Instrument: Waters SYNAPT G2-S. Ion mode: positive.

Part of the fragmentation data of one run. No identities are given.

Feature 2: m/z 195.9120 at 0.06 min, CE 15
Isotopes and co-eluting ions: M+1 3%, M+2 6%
107.093 = 33; 113.060 = 32; 113.965 = 23; 114.959 = 27; 118.918 = 82; 138.966 = 100; 149.876 = 27; 156.042 = 28; 156.181 = 48; 158.912 = 23; 179.140 = 33

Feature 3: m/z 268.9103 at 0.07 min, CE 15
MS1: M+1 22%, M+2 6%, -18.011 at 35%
114.957 = 26; 120.954 = 22; 127.132 = 26; 127.955 = 33; 133.911 = 26; 139.863 = 29; 140.876 = 44; 140.917 = 41; 145.912 = 23; 146.037 = 53; 148.852 = 74; 149.904 = 33; 166.935 = 55; 170.914 = 19; 173.905 = 29; 177.850 = 23; 184.984 = 95; 192.867 = 28; 192.873 = 14; 192.881 = 22; 193.870 = 37; 194.903 = 27; 195.870 = 42; 198.930 = 100; 208.903 = 26; 210.881 = 22; 211.833 = 36; 212.865 = 19; 216.104 = 64; 227.878 = 47; 228.894 = 19; 239.082 = 40; 251.038 = 30

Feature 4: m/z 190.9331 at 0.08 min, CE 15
107.049 = 100; 111.081 = 13; 140.961 = 14; 145.100 = 13; 174.093 = 15

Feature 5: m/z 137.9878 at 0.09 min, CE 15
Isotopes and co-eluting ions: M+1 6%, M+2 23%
138.055 = 100

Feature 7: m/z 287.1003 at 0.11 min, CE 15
113.936 = 5; 129.902 = 3; 132.904 = 7; 140.117 = 3; 140.918 = 3; 140.977 = 3; 144.102 = 11; 149.910 = 8; 150.916 = 5; 171.924 = 6; 181.863 = 3; 192.874 = 9; 193.867 = 3; 199.214 = 4; 204.808 = 4; 208.885 = 3; 209.873 = 100; 210.873 = 22; 210.883 = 5; 211.868 = 4; 211.875 = 10; 212.016 = 4; 212.852 = 6; 212.867 = 6; 222.825 = 6; 227.883 = 24; 228.884 = 8; 229.871 = 6; 229.878 = 6; 229.888 = 3; 230.883 = 5; 245.893 = 15; 246.910 = 3; 248.982 = 3; 250.902 = 11; 268.949 = 5

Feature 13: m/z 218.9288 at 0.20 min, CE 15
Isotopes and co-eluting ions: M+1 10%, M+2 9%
107.976 = 55; 118.922 = 50; 118.932 = 66; 128.059 = 97; 132.902 = 78; 133.911 = 47; 163.904 = 81; 181.913 = 100

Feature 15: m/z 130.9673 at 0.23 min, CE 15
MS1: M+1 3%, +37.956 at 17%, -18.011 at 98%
124.968 = 100; 126.897 = 42

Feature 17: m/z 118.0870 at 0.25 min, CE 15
105.871 = 58; 108.121 = 100

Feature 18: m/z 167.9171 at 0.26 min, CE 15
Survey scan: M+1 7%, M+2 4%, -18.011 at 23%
109.960 = 55; 111.968 = 100; 113.966 = 68; 125.071 = 90; 143.084 = 48; 160.839 = 48

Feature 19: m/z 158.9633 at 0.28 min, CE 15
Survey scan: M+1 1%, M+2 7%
118.964 = 100; 134.068 = 59; 145.074 = 52; 147.081 = 59

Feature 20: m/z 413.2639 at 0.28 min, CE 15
188.864 = 21; 195.915 = 28; 202.025 = 24; 212.843 = 19; 228.106 = 40; 233.830 = 19; 234.847 = 26; 249.835 = 40; 256.301 = 23; 263.834 = 30; 265.810 = 27; 266.799 = 24; 269.337 = 23; 278.146 = 48; 278.842 = 21; 281.922 = 22; 292.981 = 50; 293.825 = 21; 301.137 = 22; 311.835 = 20; 311.846 = 31; 316.766 = 21; 320.843 = 28; 323.221 = 72; 327.079 = 30; 330.826 = 41; 331.832 = 30; 344.763 = 26; 344.810 = 30; 347.817 = 21; 354.822 = 59; 356.372 = 21; 357.780 = 21; 357.888 = 53; 413.259 = 24; 413.269 = 100

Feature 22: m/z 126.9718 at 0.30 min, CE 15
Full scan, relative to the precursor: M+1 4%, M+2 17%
113.527 = 39; 119.849 = 26; 124.068 = 39; 124.857 = 100

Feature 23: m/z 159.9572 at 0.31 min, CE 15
117.934 = 46; 124.772 = 100; 144.580 = 51; 151.954 = 72

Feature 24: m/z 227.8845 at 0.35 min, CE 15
130.906 = 8; 132.905 = 100; 133.901 = 17; 133.913 = 21; 134.913 = 7; 148.909 = 9; 148.919 = 22; 149.905 = 57; 150.903 = 20; 150.909 = 34; 150.916 = 10; 151.904 = 18; 151.912 = 13; 151.916 = 6; 152.902 = 10; 158.887 = 8; 159.883 = 9; 166.933 = 8; 167.911 = 11; 167.917 = 25; 168.155 = 11; 168.917 = 8; 168.925 = 20; 173.924 = 7; 184.097 = 11; 185.929 = 14; 188.838 = 10; 190.933 = 17; 207.976 = 10; 215.087 = 11

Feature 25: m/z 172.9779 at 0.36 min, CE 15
100.929 = 63; 100.934 = 100; 113.954 = 45; 114.101 = 39; 131.005 = 69; 144.082 = 77

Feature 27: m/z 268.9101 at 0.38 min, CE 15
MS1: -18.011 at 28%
113.085 = 47; 132.903 = 82; 148.921 = 100; 148.928 = 52; 149.907 = 85; 149.911 = 34; 150.912 = 47; 154.930 = 39; 155.867 = 26; 158.883 = 24; 166.932 = 72; 167.917 = 24; 168.932 = 64; 174.977 = 37; 176.879 = 46; 176.897 = 29; 178.837 = 42; 183.935 = 39; 191.931 = 24; 192.874 = 54; 192.919 = 46; 193.870 = 50; 195.910 = 31; 200.880 = 67; 202.135 = 24; 209.939 = 57; 210.880 = 47; 211.877 = 39; 212.873 = 88; 212.953 = 31; 214.997 = 27; 224.841 = 26; 244.054 = 50; 255.982 = 41; 264.168 = 29; 265.184 = 64

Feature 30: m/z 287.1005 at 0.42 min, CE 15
111.892 = 6; 111.896 = 5; 112.900 = 5; 113.940 = 5; 116.948 = 12; 129.902 = 5; 134.943 = 8; 144.105 = 8; 149.906 = 11; 151.048 = 9; 167.074 = 11; 167.922 = 6; 170.922 = 13; 184.890 = 7; 192.871 = 18; 192.917 = 5; 193.147 = 8; 193.864 = 4; 198.927 = 6; 208.880 = 8; 209.873 = 100; 210.249 = 11; 210.873 = 19; 210.883 = 10; 211.870 = 18; 214.867 = 5; 225.880 = 8; 226.879 = 8; 227.880 = 5; 227.889 = 20; 228.882 = 12; 229.874 = 11; 230.874 = 5; 251.039 = 6; 268.905 = 5; 271.961 = 5

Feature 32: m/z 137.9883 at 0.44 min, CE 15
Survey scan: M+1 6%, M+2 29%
106.190 = 80; 112.141 = 65; 125.570 = 66; 128.548 = 100; 132.099 = 55

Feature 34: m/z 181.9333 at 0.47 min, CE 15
108.055 = 42; 116.932 = 44; 124.110 = 100; 162.919 = 38

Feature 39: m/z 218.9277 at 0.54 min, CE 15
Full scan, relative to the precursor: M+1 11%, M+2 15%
100.957 = 20; 108.961 = 24; 108.965 = 44; 109.000 = 12; 109.025 = 14; 109.961 = 17; 109.965 = 48; 110.128 = 16; 110.960 = 25; 116.986 = 12; 118.949 = 20; 124.941 = 55; 126.975 = 17; 127.908 = 11; 132.027 = 11; 135.084 = 14; 136.926 = 27; 138.973 = 26; 139.972 = 61; 140.954 = 12; 144.079 = 12; 154.970 = 20; 157.906 = 10; 158.928 = 44; 164.932 = 23; 173.140 = 20; 179.946 = 23; 182.959 = 100; 182.966 = 48; 184.956 = 19; 184.962 = 23; 189.951 = 30; 200.939 = 18; 200.970 = 13; 200.976 = 12; 204.083 = 11

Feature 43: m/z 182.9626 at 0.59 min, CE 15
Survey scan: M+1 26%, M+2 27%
100.976 = 14; 101.024 = 31; 102.032 = 14; 117.057 = 15; 118.985 = 18; 124.941 = 24; 126.973 = 100; 126.977 = 51; 136.971 = 24; 140.916 = 31; 141.919 = 20; 142.951 = 20; 148.084 = 19; 151.090 = 14; 155.120 = 16; 157.097 = 17; 158.932 = 36

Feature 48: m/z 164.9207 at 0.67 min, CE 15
124.084 = 100

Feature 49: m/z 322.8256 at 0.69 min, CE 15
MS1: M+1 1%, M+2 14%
104.991 = 87; 124.937 = 31; 135.000 = 44; 142.949 = 100; 143.032 = 62; 164.926 = 20; 164.932 = 100; 166.084 = 69; 166.898 = 33; 169.045 = 47; 180.904 = 91; 186.911 = 91; 192.005 = 31; 196.000 = 33; 200.041 = 36; 202.877 = 59; 202.883 = 59; 204.842 = 42; 205.068 = 75; 206.104 = 31; 211.065 = 37; 211.070 = 60; 265.078 = 31; 279.041 = 49

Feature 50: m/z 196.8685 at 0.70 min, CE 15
100.035 = 33; 110.071 = 37; 124.039 = 35; 156.044 = 100; 160.930 = 44

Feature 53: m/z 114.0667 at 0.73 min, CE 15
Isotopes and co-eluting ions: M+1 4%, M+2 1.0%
114.060 = 13; 114.067 = 100

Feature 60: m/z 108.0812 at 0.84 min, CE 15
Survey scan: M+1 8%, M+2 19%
106.065 = 100

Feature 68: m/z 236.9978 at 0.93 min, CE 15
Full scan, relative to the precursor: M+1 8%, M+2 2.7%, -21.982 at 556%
102.944 = 51; 104.049 = 54; 107.074 = 46; 108.080 = 46; 111.063 = 31; 112.038 = 44; 114.067 = 31; 124.053 = 26; 128.108 = 33; 130.995 = 31; 131.058 = 46; 132.986 = 54; 133.052 = 28; 134.062 = 61; 136.931 = 74; 138.017 = 39; 138.893 = 52; 144.100 = 57; 150.057 = 100; 154.905 = 46; 156.901 = 61; 156.958 = 36; 158.902 = 37; 159.931 = 46; 163.905 = 33; 166.102 = 28; 168.098 = 36; 174.090 = 34; 176.079 = 44; 178.097 = 61; 187.089 = 56; 193.069 = 26; 196.095 = 85; 220.092 = 26; 220.140 = 56; 222.111 = 38

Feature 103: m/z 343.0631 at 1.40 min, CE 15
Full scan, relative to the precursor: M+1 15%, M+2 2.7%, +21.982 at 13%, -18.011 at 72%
110.077 = 21; 118.923 = 20; 121.979 = 27; 135.028 = 30; 136.932 = 32; 143.029 = 25; 150.090 = 23; 150.919 = 20; 151.060 = 22; 151.086 = 37; 152.015 = 21; 166.078 = 40; 166.086 = 100; 167.031 = 88; 168.102 = 20; 169.008 = 19; 169.080 = 31; 186.918 = 30; 196.955 = 35; 200.965 = 25; 201.961 = 20; 221.002 = 20; 223.008 = 24; 229.008 = 25; 239.007 = 23; 240.015 = 23; 249.046 = 56; 257.021 = 25; 258.753 = 32; 262.004 = 20; 262.974 = 29; 280.094 = 24; 301.129 = 21; 301.962 = 24; 311.064 = 34; 343.066 = 75

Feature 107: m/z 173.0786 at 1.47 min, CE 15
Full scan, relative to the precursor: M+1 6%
101.118 = 8; 103.056 = 7; 105.947 = 9; 108.986 = 13; 109.906 = 9; 115.053 = 19; 115.944 = 7; 120.069 = 24; 127.069 = 7; 130.067 = 100; 130.913 = 14; 131.071 = 10; 131.935 = 13; 132.045 = 47; 132.102 = 8; 140.952 = 8; 140.998 = 11; 144.079 = 9; 146.057 = 10; 151.029 = 12; 153.010 = 13; 157.025 = 12; 157.077 = 17; 163.877 = 14; 173.079 = 31

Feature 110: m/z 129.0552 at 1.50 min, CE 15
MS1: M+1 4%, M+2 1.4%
103.054 = 75; 114.316 = 46; 129.055 = 100

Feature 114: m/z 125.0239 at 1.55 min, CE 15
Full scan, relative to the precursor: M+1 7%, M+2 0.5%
101.134 = 100

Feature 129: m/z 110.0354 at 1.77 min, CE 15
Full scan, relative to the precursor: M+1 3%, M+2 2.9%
110.035 = 100

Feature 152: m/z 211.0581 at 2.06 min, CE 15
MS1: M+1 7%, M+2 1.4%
103.058 = 43; 103.962 = 19; 105.071 = 58; 109.052 = 25; 111.882 = 18; 115.930 = 22; 117.069 = 27; 118.924 = 33; 123.078 = 52; 126.015 = 29; 127.065 = 22; 128.061 = 21; 128.935 = 17; 129.152 = 19; 133.062 = 20; 135.045 = 28; 137.060 = 19; 141.074 = 24; 142.122 = 37; 153.023 = 25; 153.982 = 20; 154.066 = 21; 155.066 = 44; 155.164 = 33; 157.833 = 26; 162.944 = 21; 164.110 = 23; 166.063 = 36; 166.085 = 35; 175.199 = 22; 179.031 = 27; 183.070 = 22; 187.041 = 19; 192.071 = 40; 196.132 = 22; 211.057 = 100

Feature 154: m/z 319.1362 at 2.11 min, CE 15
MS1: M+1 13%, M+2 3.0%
104.051 = 45; 108.044 = 38; 118.066 = 41; 120.082 = 100; 121.064 = 40; 126.027 = 35; 127.054 = 45; 127.058 = 68; 128.893 = 31; 132.090 = 32; 144.046 = 96; 145.054 = 29; 146.060 = 37; 157.078 = 37; 158.061 = 99; 163.958 = 37; 179.028 = 28; 181.967 = 29; 182.099 = 38; 184.029 = 28; 184.078 = 62; 185.081 = 52; 192.979 = 40; 198.108 = 31; 200.109 = 41; 204.967 = 30; 212.074 = 42; 216.104 = 50; 220.076 = 39; 222.096 = 33; 229.104 = 42; 229.113 = 31; 238.089 = 36; 256.111 = 33; 259.112 = 57; 276.973 = 33

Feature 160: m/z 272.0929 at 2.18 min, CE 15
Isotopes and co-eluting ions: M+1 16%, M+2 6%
105.070 = 41; 107.087 = 80; 111.081 = 33; 126.038 = 31; 130.067 = 38; 133.049 = 34; 136.103 = 44; 141.148 = 43; 146.189 = 32; 160.040 = 33; 160.077 = 100; 161.048 = 33; 162.081 = 37; 169.103 = 40; 171.095 = 32; 176.108 = 31; 182.083 = 37; 182.099 = 31; 186.021 = 41; 189.056 = 59; 190.980 = 36; 192.076 = 35; 198.077 = 54; 198.092 = 72; 201.106 = 39; 214.085 = 41; 217.109 = 35; 226.079 = 33; 228.073 = 54; 228.105 = 64; 229.076 = 54; 230.114 = 33; 237.137 = 45; 247.087 = 60; 256.092 = 52; 272.090 = 37

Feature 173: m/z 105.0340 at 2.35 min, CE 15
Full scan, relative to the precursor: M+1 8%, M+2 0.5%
105.033 = 100

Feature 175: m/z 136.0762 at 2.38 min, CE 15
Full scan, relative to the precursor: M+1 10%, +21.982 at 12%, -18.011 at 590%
108.089 = 43; 136.077 = 100

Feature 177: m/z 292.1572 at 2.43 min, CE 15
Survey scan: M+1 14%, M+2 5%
101.057 = 9; 105.072 = 15; 108.044 = 9; 119.078 = 14; 120.079 = 9; 130.065 = 19; 130.084 = 13; 130.089 = 20; 131.083 = 10; 133.065 = 13; 143.074 = 9; 144.101 = 34; 146.062 = 21; 148.838 = 9; 150.082 = 9; 153.055 = 9; 158.071 = 11; 159.077 = 10; 164.105 = 9; 167.038 = 9; 175.077 = 11; 175.788 = 11; 176.964 = 20; 187.095 = 14; 201.132 = 16; 202.121 = 21; 204.980 = 10; 211.111 = 11; 229.258 = 9; 230.122 = 14; 243.793 = 11; 253.045 = 12; 262.988 = 9; 263.780 = 9; 264.755 = 13; 292.159 = 100

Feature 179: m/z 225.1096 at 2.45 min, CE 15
108.057 = 40; 111.064 = 31; 121.028 = 36; 121.031 = 44; 123.046 = 34; 124.076 = 42; 124.990 = 20; 127.053 = 92; 128.061 = 38; 130.073 = 19; 137.980 = 28; 139.078 = 35; 140.004 = 31; 143.077 = 23; 149.019 = 42; 149.024 = 100; 149.906 = 42; 150.024 = 29; 150.030 = 37; 153.110 = 21; 156.092 = 28; 157.064 = 49; 165.067 = 20; 166.125 = 33; 176.105 = 22; 177.020 = 24; 180.008 = 19; 182.101 = 26; 183.014 = 22; 184.990 = 25; 187.982 = 20; 188.095 = 26; 206.967 = 25; 209.075 = 41; 209.100 = 31; 215.179 = 23

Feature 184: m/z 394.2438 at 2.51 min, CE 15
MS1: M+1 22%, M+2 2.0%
100.076 = 25; 107.062 = 17; 118.064 = 15; 127.052 = 24; 131.089 = 18; 137.098 = 17; 142.941 = 15; 143.058 = 29; 144.042 = 17; 145.066 = 17; 169.132 = 18; 182.115 = 15; 188.082 = 100; 192.023 = 17; 203.074 = 22; 214.066 = 26; 215.067 = 42; 216.075 = 16; 218.082 = 21; 218.103 = 18; 219.065 = 59; 219.099 = 16; 220.074 = 20; 220.096 = 84; 220.109 = 19; 221.077 = 20; 221.083 = 49; 235.047 = 15; 242.091 = 16; 253.948 = 21; 259.081 = 98; 260.082 = 32; 261.087 = 35; 317.827 = 17; 351.147 = 17; 375.129 = 31
